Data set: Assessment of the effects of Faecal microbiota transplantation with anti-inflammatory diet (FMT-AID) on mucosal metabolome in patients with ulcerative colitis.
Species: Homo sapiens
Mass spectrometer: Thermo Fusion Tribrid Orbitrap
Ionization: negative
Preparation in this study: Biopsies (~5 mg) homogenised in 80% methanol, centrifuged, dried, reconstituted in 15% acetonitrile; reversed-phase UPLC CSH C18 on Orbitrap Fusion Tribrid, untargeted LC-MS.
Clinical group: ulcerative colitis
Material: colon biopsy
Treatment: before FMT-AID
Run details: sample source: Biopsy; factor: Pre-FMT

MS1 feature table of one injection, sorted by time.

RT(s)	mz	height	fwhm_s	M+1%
90	327.0102	2.6e4	18	-
90	195.8410	2.3e4	39	-
90	210.9507	1.5e4	21	-
90	294.0000	1.5e4	9	-
90	199.8358	1.3e4	44	-
90	225.9152	1.2e4	20	-
90	306.0768	1.2e4	23	-
90	231.9677	1.1e4	16	-
92	218.9825	3.6e4	18	-
92	90.9942	2.7e4	16	-
92	222.8299	2.5e4	39	-
92	226.9277	1.8e4	23	-
92	208.9738	1.2e4	16	-
92	434.0709	1.2e4	11	-
92	273.9663	1.1e4	11	-
92	166.9751	1.1e4	69	-
92	166.0179	9.9e3	32	-
92	89.0266	9.7e3	18	-
93	231.9996	2.6e4	20	-
93	195.7817	2.3e4	32	-
93	224.8270	2.3e4	39	-
93	114.0195	2.0e4	18	-
93	333.0943	1.8e4	9	-
93	380.0035	1.6e4	20	-
93	286.9706	1.5e4	37	-
93	197.8150	1.4e4	37	-
93	195.8180	1.4e4	37	-
93	613.1407	1.2e4	30	-
93	121.9439	1.0e4	30	-
93	192.9290	8.0e3	7	-
93	152.9863	7.9e3	34	-
95	272.0002	2.3e4	69	-
95	148.9621	2.0e4	14	-
95	404.0268	1.0e4	9	-
95	232.8588	8.7e3	21	-
95	162.9567	8.2e3	14	-
97	135.9019	2.6e4	44	-
97	197.7762	2.6e4	16	-
97	200.9039	1.4e4	14	-
97	503.0924	1.4e4	9	-
